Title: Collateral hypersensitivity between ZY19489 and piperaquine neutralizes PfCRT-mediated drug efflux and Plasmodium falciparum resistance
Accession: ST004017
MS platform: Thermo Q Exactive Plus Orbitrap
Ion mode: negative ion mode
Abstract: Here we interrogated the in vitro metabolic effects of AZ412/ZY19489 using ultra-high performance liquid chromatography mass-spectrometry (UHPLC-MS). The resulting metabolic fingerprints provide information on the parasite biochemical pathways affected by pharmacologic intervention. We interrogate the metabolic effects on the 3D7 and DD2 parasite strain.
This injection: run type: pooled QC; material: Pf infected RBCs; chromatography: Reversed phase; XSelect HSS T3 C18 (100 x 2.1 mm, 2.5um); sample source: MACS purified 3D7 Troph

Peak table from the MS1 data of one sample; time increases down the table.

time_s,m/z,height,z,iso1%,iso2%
1230,381.314,7.2e4,-,-,-
1230,257.213,6.6e4,-,-,-
1230,441.255,6.5e4,-,-,-
1230,275.059,5.3e4,-,-,-
1230,400.285,5.3e4,-,-,-
1230,298.240,2.1e5,-,-,-
1231,437.340,3.0e5,1,26,-
1231,554.529,2.3e5,1,37,-
1231,422.341,5.8e4,-,-,-
1231,495.402,5.5e4,-,-,-
1231,335.213,3.0e5,-,-,-
1231,405.315,3.0e5,1,20,-
1231,384.277,1.5e5,-,-,-
1231,449.341,1.1e5,-,-,-
1231,414.336,1.1e5,-,-,-
1231,337.210,1.0e5,-,-,-
1231,333.228,9.2e4,-,-,-
1231,404.319,6.3e4,-,-,-
1231,375.238,6.2e4,-,-,-
1232,405.278,2.0e5,-,-,-
1232,440.259,2.0e5,1,33,35
1232,441.372,1.9e5,1,30,-
1232,374.235,1.3e5,-,-,-
1232,410.366,7.8e4,-,-,-
1232,321.220,6.5e4,-,-,-
1232,300.239,6.1e4,-,-,-
1232,404.283,3.7e5,1,30,-
1232,463.303,2.8e5,-,-,-
1232,362.236,1.7e5,-,-,-
1232,494.398,1.5e5,-,-,-
1232,462.307,1.5e5,-,-,-
1232,372.233,6.0e4,-,-,-
1233,523.377,4.9e5,1,32,-
1233,368.246,4.3e5,1,21,-
1233,254.250,2.4e5,-,-,-
1233,423.289,2.4e5,1,25,-
1233,250.182,1.6e5,-,-,-
1233,537.393,1.3e5,-,-,-
1233,372.277,1.2e5,-,-,-
1233,254.177,8.5e4,-,-,-
1233,531.365,8.1e4,-,-,-
1233,404.223,6.5e4,-,-,-
1233,442.294,6.3e4,-,-,-
1234,419.294,4.6e5,-,-,-
1234,326.199,2.0e5,-,-,-
1234,316.170,1.0e5,-,-,-
1234,375.280,7.9e4,-,-,-
1234,391.262,6.6e4,-,-,-
1234,433.347,5.8e4,-,-,-
1234,473.340,5.7e4,-,-,-
1234,443.270,5.6e4,-,-,-
1234,554.420,5.6e4,-,-,-
1234,267.198,5.6e4,-,-,-
1234,348.267,5.4e4,-,-,-
1234,313.182,3.3e5,1,25,-
1234,407.294,2.9e5,1,27,-
1234,378.230,1.9e5,-,-,-
1234,410.293,8.3e4,-,-,-
1234,362.272,8.1e4,-,-,-
1234,295.240,5.5e4,-,-,-
1235,433.309,2.4e5,1,26,-
1235,467.315,1.5e5,-,-,-
1235,475.320,9.8e4,-,-,-
1235,372.333,6.2e4,-,-,-
1235,496.341,5.8e4,-,-,-
1235,485.398,5.5e4,-,-,-
1235,414.299,5.1e5,1,24,-
1235,446.276,4.0e5,1,20,-
1235,415.356,3.1e5,1,25,-
1235,445.280,1.8e5,-,-,-
1235,401.260,1.8e5,1,32,28
1235,373.265,1.6e5,-,-,-
1235,375.261,5.8e4,-,-,-
1235,472.414,5.5e4,-,-,-
1236,398.293,2.1e5,-,-,-
1236,366.267,1.9e5,-,-,-
1236,305.177,1.5e5,-,-,-
1236,420.278,1.4e5,-,-,-
1236,493.330,1.3e5,-,-,-
1236,437.377,1.0e5,-,-,-
1236,536.409,9.8e4,-,-,-
1236,486.394,9.4e4,-,-,-
1236,535.378,8.5e4,-,-,-
1236,485.386,7.7e4,-,-,-
1236,489.336,7.3e4,-,-,-
1236,374.248,7.2e4,-,-,-
1236,320.201,6.7e4,-,-,-
1236,334.204,5.4e4,-,-,-
1237,389.283,2.0e5,1,32,27
1237,439.275,1.4e5,-,-,-
1237,429.327,1.3e5,-,-,-
1237,372.241,1.2e5,-,-,-
1237,447.325,9.6e4,-,-,-
1237,426.288,7.9e4,-,-,-
1237,468.346,7.4e4,-,-,-
1237,477.372,7.0e4,-,-,-
1237,447.310,6.8e4,-,-,-
1237,540.404,5.3e4,-,-,-
1237,299.224,9.3e4,-,-,-
1237,399.361,8.8e4,-,-,-
1237,339.303,6.4e4,-,-,-
1237,460.309,5.2e4,-,-,-
1238,429.372,1.6e5,-,-,-
1238,491.351,1.2e5,-,-,-
1238,676.166,5.9e4,-,-,-
1238,391.298,5.4e4,-,-,-
1239,271.229,4.6e5,1,16,-
1239,390.340,1.1e5,-,-,-
1239,533.434,8.0e4,-,-,-
1239,354.322,5.7e4,-,-,-
1239,524.445,5.6e4,-,-,-
1239,473.220,3.1e5,1,28,-
1239,477.336,2.9e5,1,26,-
1239,433.250,1.3e5,-,-,-
1239,402.288,9.4e4,-,-,-
1239,453.291,8.1e4,-,-,-
1239,547.360,5.5e4,-,-,-
1240,322.240,2.6e5,-,-,-
1240,256.193,2.3e5,-,-,-
1240,420.362,1.8e5,1,31,-
1240,454.331,1.1e5,-,-,-
1240,556.435,7.9e4,-,-,-
1240,363.304,7.8e4,-,-,-
1240,420.325,5.7e4,-,-,-
1240,349.228,5.5e4,-,-,-
1241,452.304,9.2e4,-,-,-
1241,433.275,7.5e4,-,-,-
1241,461.325,6.9e4,-,-,-
1241,344.225,5.7e4,-,-,-
1241,471.265,5.6e4,-,-,-
1241,443.313,2.6e5,1,20,-
1241,455.270,1.0e5,-,-,-
1241,428.259,8.9e4,-,-,-
1241,332.261,8.3e4,-,-,-
1241,261.198,8.3e4,-,-,-
1241,402.307,8.3e4,-,-,-
1241,460.370,8.0e4,-,-,-
1241,433.358,7.4e4,-,-,-
1241,470.398,6.8e4,-,-,-
1242,455.388,5.3e5,1,28,-
1242,309.176,4.0e5,1,15,-
1242,498.430,3.4e5,1,29,-
1242,440.315,1.7e5,1,27,62
1242,333.256,9.5e4,-,-,-
1242,410.341,6.6e4,-,-,-
1242,297.245,1.2e5,-,-,-
1242,350.319,5.6e4,-,-,-
1242,496.414,5.5e4,-,-,-
1242,464.351,5.4e4,-,-,-
1242,323.243,5.2e4,-,-,-
1243,421.309,3.7e5,1,27,-
1243,447.363,1.6e5,-,-,-
1243,467.387,1.4e5,-,-,-
1243,403.239,1.2e5,-,-,-
1243,329.283,6.6e4,-,-,-
1243,283.219,6.2e4,-,-,-
1244,348.256,3.3e5,1,21,-
1244,531.457,1.5e5,-,-,-
1244,493.367,1.3e5,-,-,-
1244,449.304,4.5e5,1,28,-
1244,328.251,3.6e5,1,19,-
1244,252.162,2.4e5,-,-,-
1244,432.387,1.3e5,1,37,-
1244,485.281,9.9e4,-,-,-
1244,487.358,7.6e4,-,-,-
1244,309.256,6.8e4,-,-,-
1244,418.294,6.6e4,-,-,-
1245,391.276,4.4e5,1,17,32
1245,279.165,4.4e5,1,14,-
1245,464.304,3.4e5,1,28,-
1245,440.259,1.0e5,-,-,-
1245,375.250,8.8e4,-,-,-
1245,384.289,7.0e4,-,-,-
1245,388.228,6.2e4,-,-,-
1245,426.324,5.4e4,-,-,-
1245,414.336,5.3e5,1,25,-
1245,415.356,3.6e5,1,24,-
1245,383.293,3.4e5,-,-,-
1245,390.291,1.5e5,-,-,-
1245,354.314,1.4e5,-,-,-
1245,331.242,1.2e5,-,-,-
1245,362.248,1.0e5,-,-,-
1245,444.310,9.2e4,-,-,-
1245,390.250,8.5e4,-,-,-
1245,400.320,8.3e4,-,-,-
1245,463.303,5.5e4,-,-,-
1245,555.532,5.3e4,-,-,-
1246,264.198,3.3e5,1,19,-
1246,363.267,2.2e5,-,-,-
1246,480.455,1.3e5,-,-,-
1246,450.288,1.1e5,-,-,-
1246,394.275,6.8e4,-,-,-
1246,417.335,6.7e4,-,-,-
1246,272.224,6.7e4,-,-,-
1246,473.325,6.6e4,-,-,-
1246,361.272,6.5e4,-,-,-
1246,306.245,6.0e4,-,-,-
1247,373.272,4.1e5,1,20,-
1247,430.283,2.2e5,1,25,-
1247,509.434,7.6e4,-,-,-
1247,377.268,6.2e4,-,-,-
1248,361.265,4.1e5,1,22,32
1248,325.288,2.7e5,1,19,-
1248,547.360,2.5e5,1,27,-
1248,390.267,1.7e5,-,-,-
1248,546.364,1.2e5,-,-,-
1248,420.297,1.0e5,-,-,-
1248,307.241,8.9e4,-,-,-
1248,449.188,7.6e4,-,-,-
1248,317.214,6.3e4,-,-,-
1248,461.317,9.6e4,-,-,-
1248,372.256,6.1e4,-,-,-
1248,533.362,5.4e4,-,-,-
1248,451.392,5.4e4,-,-,-
1249,414.288,1.5e5,-,-,-
1249,475.394,8.7e4,-,-,-
1249,434.294,6.5e4,-,-,-
1249,357.241,3.6e5,1,19,-
1249,379.298,1.5e5,1,24,-
1249,341.282,1.1e5,-,-,-
1249,376.251,7.8e4,-,-,-
1249,360.277,6.2e4,-,-,-
1249,263.214,5.7e4,-,-,-
1249,386.253,5.5e4,-,-,-
1249,287.235,5.4e4,-,-,-
1249,497.398,5.3e4,-,-,-
1250,379.262,2.0e5,1,21,-
1250,411.361,1.7e5,1,26,-
1250,439.283,1.7e5,-,-,-
1250,387.250,1.2e5,-,-,-
1250,267.234,1.1e5,-,-,-
1250,431.306,8.6e4,-,-,-
1250,507.346,8.3e4,-,-,-
1250,410.366,6.2e4,-,-,-
1250,582.524,5.7e4,-,-,-
1250,305.196,5.4e4,-,-,-
1251,309.220,1.9e5,-,-,-
1251,401.283,6.5e4,-,-,-
1251,353.202,2.4e5,-,-,-
1251,364.234,1.1e5,-,-,-
1251,459.302,1.1e5,-,-,-
1251,470.362,1.0e5,-,-,-
1251,428.351,8.2e4,-,-,-
1251,384.297,7.9e4,-,-,-
1251,350.283,5.9e4,-,-,-
1251,363.238,5.8e4,-,-,-
1251,491.334,5.5e4,-,-,-
1252,258.208,4.0e5,1,16,-
1252,421.382,2.6e5,1,27,-
1252,451.356,2.2e5,1,27,-
1252,466.367,2.1e5,1,22,-
1252,293.188,1.4e5,-,-,-
1252,447.309,1.3e5,-,-,-
1252,467.281,1.3e5,-,-,-
1252,373.264,1.3e5,-,-,-
1252,406.346,6.0e4,-,-,-
1252,475.326,5.7e4,-,-,-
1252,743.594,5.4e4,-,-,-
1252,407.270,3.5e5,-,-,-
1252,432.315,2.4e5,-,-,-
1252,251.250,9.0e4,-,-,-
1252,505.310,6.9e4,-,-,-
1253,439.320,5.1e5,1,25,-
1253,409.267,1.1e5,-,-,-
1253,414.316,9.2e4,-,-,-
1253,475.356,7.4e4,-,-,-
1253,290.225,6.4e4,-,-,-
1253,377.327,5.7e4,-,-,-
1253,415.275,5.5e4,-,-,-
1254,483.346,5.3e5,1,27,-
1254,354.267,5.0e5,1,21,-
1254,413.377,4.2e5,1,27,-
1254,430.330,2.3e5,1,16,-
1254,485.281,2.3e5,1,42,33
1254,403.298,2.1e5,1,28,-
1254,380.282,1.8e5,-,-,-
1254,283.229,1.1e5,-,-,-
1254,568.508,6.8e4,-,-,-
1254,521.362,5.6e4,-,-,-
1254,263.166,5.3e4,-,-,-
1254,455.351,3.2e5,1,23,-
1254,269.213,2.4e5,-,-,-
1254,469.403,1.3e5,-,-,-
1254,440.259,1.1e5,-,-,-
1254,319.229,1.0e5,-,-,-
1254,419.274,9.2e4,-,-,-
1254,479.351,8.8e4,-,-,-
1254,418.276,7.5e4,-,-,-
1255,475.264,2.4e5,1,30,-
1255,473.398,1.6e5,1,31,-
1255,554.529,1.5e5,1,36,-
1255,382.298,1.4e5,-,-,-
1255,363.244,5.3e4,-,-,-
1255,334.288,1.5e5,-,-,-
1255,457.286,9.2e4,-,-,-
1255,448.308,8.3e4,-,-,-
1255,255.198,7.2e4,-,-,-
1255,498.393,7.1e4,-,-,-
1255,452.304,6.8e4,-,-,-
1255,452.352,5.6e4,-,-,-
1256,389.253,3.8e5,1,18,30
1256,481.330,3.1e5,1,27,-
1256,397.228,1.3e5,-,-,-
1256,390.340,1.1e5,-,-,-
1256,380.213,7.5e4,-,-,-
1256,366.228,7.0e4,-,-,-
1257,346.242,3.2e5,1,17,-
1257,658.594,1.1e5,1,37,-
1257,360.220,1.1e5,-,-,-
1257,433.358,8.8e4,-,-,-
1257,312.256,6.8e4,-,-,-
1257,391.335,5.9e4,-,-,-
1257,474.349,5.6e4,-,-,-
1257,407.330,4.2e5,1,24,-
1257,443.307,1.4e5,-,-,-
1257,513.449,1.2e5,-,-,-
1257,510.429,1.2e5,-,-,-
1257,276.198,8.9e4,-,-,-
1257,789.552,7.5e4,-,-,-
1257,270.228,6.6e4,-,-,-
1257,653.525,6.5e4,-,-,-
1258,367.298,5.2e5,1,23,-
1258,414.299,2.8e5,1,18,-
1258,404.271,2.8e5,1,18,32
1258,469.330,2.4e5,1,25,-
1258,445.309,2.2e5,1,23,18
1258,745.506,1.5e5,1,51,-
1258,456.346,1.1e5,-,-,-
1258,402.267,7.6e4,-,-,-
1258,373.309,6.5e4,-,-,-
1258,465.307,6.3e4,-,-,-
1258,465.408,5.9e4,-,-,-
1258,441.291,5.4e4,-,-,-
1258,474.264,5.4e4,-,-,-
1258,306.245,5.3e4,-,-,-
1258,517.441,4.3e5,1,30,-
1258,324.256,1.7e5,-,-,-
1258,313.240,1.6e5,-,-,-
1258,561.448,1.0e5,-,-,-
1258,551.411,9.8e4,-,-,-
1258,272.167,7.9e4,-,-,-
1258,503.351,5.6e4,-,-,-
1259,516.445,1.1e5,-,-,-
1259,610.592,7.8e4,-,-,-
1259,537.428,7.1e4,-,-,-
1259,438.336,6.9e4,-,-,-
1259,413.276,5.8e4,-,-,-
1259,458.318,9.9e4,-,-,-
1259,358.281,7.9e4,-,-,-
1259,314.271,6.9e4,-,-,-
1260,342.266,2.9e5,1,20,-
1260,454.356,2.1e5,1,27,-
1260,263.214,1.9e5,-,-,-
1260,305.213,1.2e5,-,-,-
1260,432.315,9.8e4,-,-,-
1260,441.255,6.6e4,-,-,-
1261,250.146,3.7e5,1,16,-
1261,336.256,3.5e5,1,21,-
1261,482.362,2.3e5,1,26,-
1261,275.167,1.6e5,-,-,-
1261,409.345,1.3e5,-,-,-
1261,652.541,1.0e5,-,-,-
1261,391.298,8.8e4,-,-,-
1261,467.281,7.0e4,-,-,-
1261,377.327,6.6e4,-,-,-
1261,336.220,5.7e4,-,-,-
1261,333.209,1.2e5,-,-,-
1261,369.314,1.1e5,-,-,-
1261,405.291,1.1e5,-,-,-
1261,528.477,1.0e5,-,-,-
1261,410.366,8.8e4,-,-,-
1261,550.461,8.2e4,-,-,-
1261,655.541,5.9e4,-,-,-
1262,388.269,4.4e5,1,17,37
1262,344.261,3.6e5,-,-,-
1262,379.229,2.7e5,1,16,-
1262,567.487,2.3e5,1,35,-
1262,613.519,1.9e5,1,36,30
1262,284.238,7.5e4,-,-,-
1262,362.272,7.2e4,-,-,-
1262,403.281,6.4e4,-,-,-
1262,568.472,6.2e4,-,-,-
1262,365.243,2.6e5,1,18,16
1262,376.324,2.4e5,-,-,-
1262,377.283,1.5e5,1,25,-
1262,319.217,1.1e5,-,-,-
1262,775.553,9.1e4,1,48,-
1262,510.393,7.6e4,-,-,-
1262,637.530,6.8e4,-,-,-
1262,496.414,5.6e4,-,-,-
1263,788.548,1.8e5,-,-,-
1263,492.383,8.3e4,-,-,-
1263,836.549,7.6e4,-,-,-
1263,375.276,6.8e4,-,-,-
1263,364.288,6.3e4,-,-,-
1263,502.417,5.3e4,-,-,-
1264,526.461,5.0e5,1,30,-
1264,323.191,1.6e5,-,-,-
1264,326.272,1.4e5,-,-,-
1264,295.229,7.4e4,-,-,-
